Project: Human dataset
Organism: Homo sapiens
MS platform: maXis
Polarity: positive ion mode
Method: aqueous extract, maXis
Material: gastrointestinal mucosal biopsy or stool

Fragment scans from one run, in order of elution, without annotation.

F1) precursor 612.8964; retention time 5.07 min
102.069   2000, 117.091   1096, 121.090   952, 124.082   2644, 125.090   865, 131.073   1337, 133.089   10000, 134.092   884, 144.080   2798, 146.098   1144, 155.102   2029, 166.093   1260, 172.118   702, 175.097   1077, 177.116   7739, 178.121   827, 188.109   1741, 209.101   683, 215.108   683, 221.142   769, 223.159   875, 228.171   731, 238.176   740, 239.153   1125, 283.177   692, 287.156   673, 302.202   740, 332.183   731, 350.195   712, 375.211   769, 390.299   740, 419.192   740, 419.253   1106, 460.255   731, 551.327   856, 594.344   731

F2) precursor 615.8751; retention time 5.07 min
97.080   1619, 102.070   1466, 110.122   1333, 120.086   1600, 120.866   1315, 129.105   3142, 133.089   10000, 134.095   2646, 136.068   1410, 144.080   3867, 145.084   1448, 155.101   1981, 166.094   5049, 168.117   1371, 177.115   8706, 178.117   2362, 181.107   1371, 183.154   1353, 188.108   1505, 212.117   1353, 221.144   3010, 223.119   1428, 226.129   1410, 251.162   1295, 265.167   1733, 286.200   1619, 311.162   1466, 333.959   1448, 347.186   1733, 418.936   1371, 463.279   1904, 482.281   1410, 510.877   1390, 601.333   1466

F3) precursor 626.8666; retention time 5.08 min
102.069   4900, 111.076   353, 113.064   370, 117.093   344, 120.084   644, 124.083   3374, 129.103   426, 131.073   779, 133.089   10000, 134.092   927, 141.103   444, 142.096   323, 144.079   332, 146.097   2546, 155.103   3333, 159.103   321, 164.107   385, 168.110   618, 175.099   820, 177.116   5977, 178.122   729, 199.131   1097, 200.103   347, 219.129   450, 221.145   1059, 243.154   580, 265.171   368, 287.159   318, 540.013   497, 542.023   565, 543.024   327, 559.026   359, 623.051   729, 624.052   3792, 625.052   903, 626.863   2502

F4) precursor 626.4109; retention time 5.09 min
89.063   378, 102.072   3765, 111.077   632, 113.064   227, 117.096   208, 120.084   244, 124.086   3289, 129.108   270, 131.074   638, 133.092   10000, 134.093   821, 142.096   263, 146.100   1956, 155.106   2061, 159.108   327, 168.115   702, 175.105   543, 177.120   4561, 178.124   519, 199.135   392, 221.147   645, 243.159   255, 291.950   203, 415.993   203, 478.010   232, 479.011   247, 541.038   600, 559.042   272, 623.063   4846, 624.063   1797

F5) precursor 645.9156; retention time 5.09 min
102.072   907, 117.096   397, 124.086   588, 131.077   549, 133.092   10000, 134.095   988, 144.083   6338, 146.100   620, 155.106   905, 166.097   4604, 175.104   853, 177.120   6870, 178.123   1093, 188.112   2534, 199.133   448, 210.125   1044, 221.148   2339, 222.152   385, 232.141   756, 243.133   427, 265.177   470, 375.216   729, 393.229   430, 419.243   385, 481.280   471, 523.295   433, 567.327   643

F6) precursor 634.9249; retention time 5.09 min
89.064   271, 102.072   1687, 111.077   612, 115.080   225, 117.095   244, 124.086   1630, 131.077   462, 133.092   10000, 134.096   850, 144.083   1986, 146.100   985, 155.106   1272, 166.097   1842, 168.112   400, 175.103   459, 177.120   6138, 178.124   562, 188.111   833, 199.103   349, 199.134   581, 210.123   264, 221.148   1385, 243.164   229, 265.176   378, 309.205   296, 331.186   233, 353.231   326, 375.216   219, 393.227   237, 437.256   255, 523.294   238, 525.315   247

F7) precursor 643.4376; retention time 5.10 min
102.071   1447, 122.066   329, 124.086   1050, 131.077   308, 133.092   10000, 134.095   1026, 144.083   3511, 146.100   435, 155.106   1914, 166.097   3064, 175.105   743, 177.120   6104, 178.123   685, 188.112   1237, 199.134   443, 210.127   941, 219.131   311, 221.149   1854, 222.152   364, 232.138   462, 243.160   429, 265.177   673, 287.162   403, 309.206   374, 331.188   547, 391.209   355, 435.235   294, 463.273   321, 479.267   342, 525.308   338, 567.326   305, 613.369   396

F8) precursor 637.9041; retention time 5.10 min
102.071   2073, 117.095   512, 124.086   1626, 129.110   340, 133.092   10000, 134.095   763, 135.100   316, 144.083   3604, 146.101   579, 155.107   1002, 166.097   3521, 175.106   898, 177.120   7236, 178.124   473, 188.112   1754, 197.138   371, 199.133   492, 221.149   2168, 265.177   640, 283.192   705, 287.160   373, 305.172   338, 331.190   566, 349.199   390, 391.217   327, 419.248   494, 525.311   308, 569.340   384

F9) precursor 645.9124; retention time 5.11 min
102.071   618, 124.084   1454, 129.107   925, 131.074   1155, 133.091   10000, 134.094   1353, 135.105   586, 144.082   5435, 146.100   933, 155.105   2040, 166.097   3428, 171.082   626, 175.103   646, 177.120   7886, 178.123   674, 188.111   2104, 196.096   521, 199.133   921, 210.126   1248, 221.147   3264, 232.138   541, 265.174   1240, 283.189   682, 286.154   565, 287.158   844, 375.211   796, 435.237   565, 479.272   549, 507.300   723, 644.042   739

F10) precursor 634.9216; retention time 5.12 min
102.072   1882, 110.074   684, 117.095   970, 120.086   843, 124.086   2015, 129.107   748, 130.070   703, 131.073   754, 133.017   532, 133.091   10000, 134.094   1001, 139.092   621, 144.083   4194, 146.098   1198, 155.105   1876, 166.097   2637, 177.119   8262, 185.098   513, 186.096   589, 188.110   862, 202.136   564, 210.129   665, 212.105   564, 221.149   1749, 227.107   982, 237.146   646, 242.198   494, 303.156   551, 309.202   652, 340.229   488, 375.219   564, 524.278   640, 525.310   577, 613.350   684

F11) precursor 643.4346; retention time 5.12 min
102.071   1326, 117.095   1522, 120.085   1199, 124.085   806, 129.106   825, 131.074   914, 133.091   10000, 134.093   1326, 136.079   854, 142.110   746, 144.081   2622, 152.064   727, 155.109   1208, 166.098   3970, 175.103   1012, 177.119   7358, 179.104   845, 188.111   1945, 196.069   727, 199.117   1356, 210.126   2180, 213.100   923, 215.144   1149, 221.150   2573, 232.137   1100, 294.210   717, 347.862   717, 353.976   717, 402.372   707, 410.688   756, 435.239   766, 481.272   766, 582.049   904, 602.047   2534, 613.364   1169, 638.017   796

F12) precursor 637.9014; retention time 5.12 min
102.074   1672, 110.075   1685, 120.089   1376, 129.109   1874, 133.091   10000, 136.078   1353, 141.110   901, 142.092   866, 144.082   2183, 145.067   866, 161.125   866, 165.960   842, 166.095   2917, 171.087   914, 177.119   4805, 177.142   890, 188.108   2206, 215.097   1115, 219.139   937, 231.077   925, 238.186   961, 239.111   984, 258.132   961, 284.178   1091, 296.135   890, 331.186   1577, 346.254   890, 347.184   997, 349.194   1056, 362.702   890, 382.254   1127, 447.146   842, 456.293   1008, 509.773   1068, 518.031   1506, 602.043   3132

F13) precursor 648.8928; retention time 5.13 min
102.071   3669, 110.074   235, 111.078   251, 113.065   257, 115.082   223, 117.096   588, 124.085   2991, 129.106   656, 131.074   526, 133.091   10000, 134.095   467, 142.099   237, 144.081   392, 146.099   2264, 155.105   4360, 156.110   223, 159.109   240, 161.123   205, 166.095   353, 168.114   1066, 175.102   859, 177.120   5820, 178.121   586, 190.127   296, 199.134   969, 200.155   228, 219.132   374, 221.148   958, 222.149   201, 265.177   239, 266.183   205, 283.189   214, 309.201   326, 648.891   1165

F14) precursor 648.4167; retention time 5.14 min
89.063   462, 102.070   3418, 103.074   235, 111.077   302, 113.064   375, 117.093   258, 124.084   3098, 131.075   923, 133.090   10000, 134.093   778, 142.093   211, 146.098   2384, 155.104   2065, 159.108   223, 168.112   420, 175.102   833, 177.118   4641, 178.121   364, 199.131   656, 212.142   200, 221.145   759, 265.170   245, 415.265   200

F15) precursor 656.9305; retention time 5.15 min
102.070   1367, 113.062   449, 124.084   1235, 131.073   486, 133.090   10000, 134.093   953, 135.101   338, 144.081   2773, 146.098   1167, 155.104   1823, 156.106   454, 166.095   1521, 168.111   393, 175.102   617, 177.118   7573, 178.121   919, 188.109   551, 199.132   718, 210.123   344, 221.146   1818, 232.138   241, 239.155   235, 243.158   301, 265.174   325, 309.202   352, 327.215   226, 419.239   270, 435.232   315, 437.252   283, 463.272   274, 567.320   232, 569.340   246, 595.357   241, 613.368   228, 639.373   234

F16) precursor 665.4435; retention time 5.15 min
102.070   975, 113.064   358, 117.095   685, 124.084   1482, 131.074   510, 133.090   10000, 134.092   718, 144.081   5117, 146.099   658, 155.104   1794, 166.095   3904, 168.113   373, 175.102   1043, 177.118   6650, 178.122   1104, 188.109   2327, 199.131   776, 210.123   909, 221.145   2209, 222.149   462, 232.138   620, 243.162   344, 265.172   646, 287.159   406, 309.202   465, 331.187   374, 391.208   349, 419.237   367, 622.053   1552, 645.371   364, 657.385   453

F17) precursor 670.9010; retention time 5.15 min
122.068   194, 129.107   166, 133.090   1481, 134.094   213, 144.082   1601, 166.095   1546, 167.099   239, 175.103   172, 177.118   1277, 178.122   191, 188.109   668, 210.124   357, 221.146   376, 232.135   194, 254.150   145, 265.174   175, 287.155   144, 331.184   169, 347.184   169, 375.209   181, 463.268   157, 569.331   153, 611.341   169, 657.391   157, 667.392   328, 667.894   361, 668.389   150, 670.900   10000

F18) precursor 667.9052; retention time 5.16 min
102.068   1847, 113.061   730, 117.087   696, 124.082   1499, 131.069   877, 133.087   10000, 135.103   838, 144.077   4419, 146.094   798, 155.102   1034, 166.092   3003, 175.096   1338, 177.114   7515, 178.119   1044, 188.104   2583, 189.105   696, 210.119   1215, 219.133   676, 221.140   2151, 232.131   1440, 254.149   681, 265.169   754, 283.181   779, 287.149   667, 309.194   945, 331.177   686, 419.231   1431, 523.279   877, 613.356   867, 622.036   5747, 623.041   691, 657.382   769

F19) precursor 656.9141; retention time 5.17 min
102.067   1781, 111.076   1028, 120.082   895, 124.081   3677, 129.102   1495, 131.067   743, 133.087   10000, 134.086   1181, 144.078   3982, 146.093   2476, 155.100   1323, 166.091   1761, 171.113   981, 175.096   1428, 177.113   6011, 178.113   1190, 185.129   924, 199.094   1714, 218.139   962, 219.140   1038, 221.140   1105, 226.120   933, 232.130   1229, 243.146   733, 265.164   914, 300.228   771, 309.192   876, 372.719   753, 408.876   762, 437.240   886, 443.240   1019, 525.305   790, 538.229   972, 539.327   914, 569.312   867, 595.348   914

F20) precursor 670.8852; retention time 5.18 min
102.068   3354, 111.073   322, 113.060   293, 117.092   417, 124.081   2632, 129.103   215, 131.072   378, 133.087   10000, 134.090   338, 142.092   226, 144.080   273, 146.095   1952, 147.098   226, 155.100   2332, 159.105   217, 164.103   202, 168.105   300, 175.098   554, 177.114   5010, 178.118   521, 199.127   664, 219.126   266, 221.141   743, 222.148   240, 265.167   267, 670.886   577

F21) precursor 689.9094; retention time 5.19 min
102.066   931, 117.090   585, 122.063   545, 124.080   731, 131.069   563, 133.085   10000, 134.088   995, 135.099   495, 144.076   7573, 146.093   457, 155.098   1281, 166.089   5142, 177.111   7979, 178.115   1180, 188.102   2585, 199.123   795, 210.115   1512, 219.122   475, 221.137   2676, 232.128   1036, 243.120   477, 265.162   928, 309.189   470, 331.172   461, 523.269   422, 611.324   460, 657.364   657

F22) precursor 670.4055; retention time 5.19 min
102.067   5020, 111.073   890, 113.059   581, 115.074   297, 118.095   229, 124.081   2688, 129.101   395, 131.070   1016, 133.085   10000, 134.088   451, 135.097   233, 146.093   2314, 147.096   309, 155.098   3137, 156.101   249, 157.085   222, 159.103   270, 164.099   253, 168.106   678, 175.094   729, 177.111   5542, 178.116   303, 179.124   235, 190.124   216, 199.123   389, 219.121   445, 221.137   1061, 222.141   295, 228.136   222, 239.147   224, 265.166   554, 309.191   445, 327.208   206, 622.030   459, 623.038   307

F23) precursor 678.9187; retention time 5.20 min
102.066   1620, 111.072   392, 117.090   383, 124.079   1035, 129.100   475, 131.068   598, 133.085   10000, 134.089   995, 144.075   2040, 146.094   984, 155.098   1606, 159.100   402, 166.089   2255, 168.104   383, 175.094   742, 177.111   6006, 178.114   379, 179.120   388, 188.104   682, 199.123   717, 210.114   467, 219.123   432, 221.138   2159, 222.140   293, 265.166   648, 283.174   368, 287.140   378, 309.191   721, 331.169   433, 353.217   299, 375.195   344, 397.245   374, 595.329   325, 613.343   291, 655.343   331, 657.365   340

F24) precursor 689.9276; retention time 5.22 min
102.070   3230, 113.063   550, 120.084   595, 124.082   3281, 129.104   981, 131.073   1008, 133.089   10000, 134.091   1472, 136.079   674, 144.080   1832, 146.097   1816, 155.102   2412, 161.126   579, 166.093   1970, 168.111   1404, 175.100   798, 177.116   8311, 178.119   602, 186.091   399, 188.108   595, 195.126   507, 199.129   1198, 210.122   887, 221.143   2393, 239.158   468, 243.160   612, 265.133   380, 265.173   664, 283.179   386, 287.160   386, 309.194   511, 353.226   445, 438.247   416, 540.024   884

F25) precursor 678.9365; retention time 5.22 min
87.099   1144, 102.071   3225, 110.074   1276, 124.081   1788, 129.104   3650, 133.088   8345, 134.090   1525, 135.105   1466, 141.106   2053, 142.097   1056, 144.077   6172, 155.081   1422, 162.143   1144, 173.067   1056, 175.097   1407, 177.116   10000, 178.135   1774, 181.112   1158, 199.111   1071, 201.129   2742, 214.127   1115, 217.139   1936, 221.148   1907, 242.195   1129, 243.130   1261, 263.112   1627, 265.172   1276, 315.137   1510, 317.155   1320, 352.214   1290, 397.247   1495, 435.264   1158, 448.998   1217, 531.900   1232, 576.363   1290, 666.416   1364

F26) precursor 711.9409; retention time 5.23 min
102.069   962, 124.083   798, 129.105   493, 131.073   445, 133.089   10000, 134.093   481, 144.080   6138, 146.097   594, 155.102   796, 159.102   398, 166.094   5220, 175.100   752, 177.116   8643, 178.119   982, 188.107   2634, 199.130   478, 210.121   1545, 219.126   399, 221.143   2859, 232.134   1310, 239.153   407, 254.148   818, 265.171   898, 283.186   399, 309.198   817, 375.207   431, 613.353   497, 701.412   408

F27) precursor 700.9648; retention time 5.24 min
102.072   1414, 110.076   406, 111.078   426, 113.066   289, 117.096   374, 124.086   1605, 129.108   698, 131.076   940, 133.092   10000, 134.094   626, 144.083   2384, 146.101   918, 155.105   1707, 166.097   1276, 168.114   604, 175.104   598, 177.120   6021, 178.125   431, 188.111   683, 199.135   425, 201.128   460, 210.124   306, 219.133   319, 221.148   2708, 239.161   374, 243.160   285, 260.116   399, 265.178   434, 309.204   430, 331.187   352, 353.231   373, 419.241   347, 481.289   284, 523.302   325, 595.370   363, 655.385   379

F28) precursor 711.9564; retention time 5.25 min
102.059   1787, 104.057   1747, 110.075   1416, 120.085   1796, 129.108   10000, 133.091   8545, 136.082   3247, 144.083   3386, 149.079   1682, 166.097   3010, 177.119   6685, 186.132   2417, 187.152   3794, 188.111   2310, 197.138   1461, 200.148   1470, 201.130   1954, 203.074   1519, 209.101   1338, 215.148   1827, 221.149   1597, 240.144   1257, 242.162   1559, 243.089   1688, 243.148   1244, 244.102   1418, 260.118   5947, 261.122   1553, 286.115   1414, 300.132   1472, 304.128   1327, 310.155   1459, 373.206   2651, 401.185   1543, 661.438   1868, 661.937   1604

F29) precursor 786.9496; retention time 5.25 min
104.057   724, 120.086   2426, 129.108   6631, 136.082   4854, 141.108   779, 155.088   1240, 166.093   2708, 169.105   1119, 172.123   4443, 193.106   780, 199.117   871, 200.148   1004, 212.112   2391, 215.148   1494, 217.147   10000, 218.149   1069, 223.118   1709, 226.129   1639, 227.113   1747, 228.144   831, 230.124   1560, 243.146   764, 244.141   977, 245.142   1550, 270.157   941, 283.153   725, 297.206   1604, 325.201   1179, 329.196   795, 343.213   757, 505.291   739, 612.326   848, 618.346   1151, 618.846   723, 641.281   1120, 740.426   797

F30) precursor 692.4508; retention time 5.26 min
102.070   1526, 120.086   2903, 124.086   3145, 129.107   5996, 133.092   10000, 134.092   1096, 136.080   7134, 146.100   2042, 155.086   1510, 155.107   1385, 166.096   1799, 167.124   1197, 172.122   3599, 175.102   1205, 177.120   4922, 183.120   1597, 187.157   1025, 193.103   1385, 195.123   1385, 200.146   1510, 212.113   2871, 217.146   4304, 218.145   1104, 223.169   1010, 226.130   1721, 227.111   1957, 228.144   1049, 230.125   1151, 245.145   1533, 267.139   1025, 325.201   1503, 343.215   1135, 349.166   1471, 369.171   1252, 442.302   1033, 597.307   1057

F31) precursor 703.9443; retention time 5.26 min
102.060   2495, 110.074   1866, 115.079   1257, 120.085   3894, 124.083   1796, 129.107   6245, 131.075   1410, 133.091   10000, 136.079   2546, 144.083   3772, 155.105   2161, 157.064   2281, 166.095   3123, 175.104   1643, 177.119   8154, 186.134   3337, 187.153   1796, 188.112   2404, 195.120   1379, 199.131   2069, 200.145   1836, 203.074   1379, 210.127   1907, 215.147   1339, 221.150   4453, 229.128   1268, 232.118   1309, 232.141   1836, 243.132   1257, 260.119   4138, 265.174   1490, 269.175   1511, 369.293   1268, 370.215   1257, 373.204   1410, 500.275   1278

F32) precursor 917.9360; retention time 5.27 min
104.056   476, 120.085   679, 129.107   4990, 136.081   2365, 141.108   438, 155.087   554, 166.092   992, 169.103   866, 172.122   3164, 185.172   470, 199.116   490, 200.147   725, 212.111   1412, 215.147   695, 217.146   10000, 218.148   1006, 223.116   754, 226.128   790, 227.112   1047, 228.142   496, 230.123   1050, 243.145   430, 244.139   593, 245.141   1639, 270.155   764, 297.204   1129, 324.168   443, 325.200   852, 329.195   493, 371.207   493, 541.284   442, 612.323   753, 618.342   846, 618.842   626, 641.278   552, 740.423   760

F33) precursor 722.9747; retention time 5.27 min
102.071   1505, 111.076   314, 113.062   240, 117.095   537, 120.085   244, 124.084   1527, 131.075   598, 133.091   10000, 134.094   483, 135.103   205, 136.080   259, 144.082   2712, 146.098   1354, 155.104   1652, 157.091   256, 161.122   222, 166.096   1586, 168.113   309, 175.103   732, 177.119   6250, 178.123   403, 188.110   1228, 199.132   1329, 210.124   339, 221.147   2043, 243.160   221, 265.175   652, 309.202   394, 327.215   203, 331.185   409, 353.232   229, 397.254   236, 437.254   226, 569.344   207

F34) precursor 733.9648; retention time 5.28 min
120.085   6162, 129.107   8740, 133.091   8496, 136.080   7202, 141.107   1309, 144.081   5068, 155.088   1250, 166.094   8125, 169.104   1466, 172.121   4978, 177.118   8228, 185.171   1115, 188.110   2467, 193.105   1088, 197.135   1085, 199.114   1153, 200.148   1299, 210.125   1542, 212.111   3347, 215.147   1803, 217.145   10000, 218.147   1111, 221.146   2411, 223.116   1875, 226.128   1897, 227.111   2230, 230.121   1735, 243.143   1438, 244.140   1412, 245.141   1489, 254.157   1082, 270.154   1396, 283.151   1246, 297.204   2096, 325.199   2330, 618.343   1165

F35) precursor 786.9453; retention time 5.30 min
101.075   871, 120.085   2781, 129.107   8286, 136.081   5840, 141.108   942, 155.088   1512, 166.093   3235, 169.104   1177, 172.122   4998, 177.109   803, 185.172   757, 193.105   981, 199.116   974, 200.147   1361, 212.112   2426, 215.148   1589, 217.146   10000, 218.149   1471, 223.116   2092, 226.128   2010, 227.112   2365, 228.143   1061, 230.123   1575, 243.145   1147, 244.140   1331, 245.142   1594, 270.156   1086, 297.205   1862, 325.201   1630, 343.212   831, 371.208   791, 468.266   820, 612.324   973, 618.343   1376, 641.280   1087, 740.422   804

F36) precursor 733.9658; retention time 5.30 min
101.076   1112, 120.085   6699, 129.107   10000, 133.091   8008, 136.081   9062, 137.083   1115, 141.108   1183, 144.082   2439, 155.087   1713, 166.094   4824, 169.104   1340, 172.122   5679, 177.118   5503, 185.171   1209, 193.105   1444, 197.136   1241, 199.117   1617, 200.146   1687, 212.112   3755, 215.146   2522, 217.145   8950, 221.146   1991, 223.116   2250, 226.127   2076, 227.112   3203, 230.123   1964, 243.145   1373, 244.101   1267, 244.140   1400, 245.143   1659, 270.156   1350, 283.152   1154, 292.142   1133, 297.203   2227, 325.201   1797, 442.284   1112

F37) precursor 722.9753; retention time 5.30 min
102.057   1366, 102.071   1602, 110.075   1793, 119.053   1227, 120.084   3516, 121.089   1366, 124.088   1871, 129.069   966, 129.107   2864, 131.053   1053, 133.091   10000, 134.094   1375, 136.081   3943, 141.106   1053, 144.082   4822, 145.104   1122, 146.098   1323, 159.108   1010, 166.095   2732, 167.089   1366, 175.101   1941, 177.120   6064, 181.064   1296, 185.100   940, 188.109   1088, 190.127   1132, 221.147   2289, 226.127   1053, 229.132   1036, 235.131   1271, 237.143   1140, 244.137   1044, 250.125   958, 251.127   1105, 367.216   1140, 701.431   1566

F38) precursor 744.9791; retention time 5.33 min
102.070   1879, 110.073   789, 111.074   422, 113.061   369, 117.093   508, 120.084   1394, 124.084   1215, 129.106   1184, 131.074   656, 133.089   10000, 134.092   396, 136.079   1909, 144.080   1940, 146.098   612, 155.102   1831, 166.092   2871, 168.110   354, 175.100   698, 177.116   5312, 178.118   559, 181.104   342, 183.155   385, 185.097   397, 188.107   747, 199.128   722, 200.143   372, 209.147   335, 210.123   691, 216.102   363, 221.143   1401, 230.119   332, 232.134   409, 253.097   372, 256.138   385, 265.171   407, 287.155   338

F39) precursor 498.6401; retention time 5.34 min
102.070   5391, 111.078   424, 117.094   617, 124.083   2017, 133.089   10000, 134.091   1901, 144.081   1361, 146.099   1548, 147.102   424, 155.101   688, 166.095   677, 168.108   601, 175.098   953, 177.116   4858, 178.122   688, 199.100   474, 219.127   523, 221.143   2050, 243.130   650, 258.991   419, 259.119   441, 287.153   446, 303.153   656, 328.711   457, 342.416   413, 349.189   782, 377.699   435, 393.215   854, 435.226   402, 437.248   815, 463.261   523

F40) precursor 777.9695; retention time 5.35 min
102.068   1050, 120.079   743, 124.082   1145, 129.104   579, 131.070   808, 133.087   10000, 134.090   868, 136.077   1219, 144.078   5859, 155.100   844, 166.091   3877, 175.098   1411, 177.113   9531, 178.117   590, 187.143   486, 188.104   3530, 199.095   620, 199.125   945, 210.117   1884, 215.141   538, 219.124   545, 221.139   3730, 226.119   562, 232.131   1334, 243.124   598, 254.144   1062, 260.107   622, 265.166   1080, 276.158   481, 287.150   577, 309.194   729
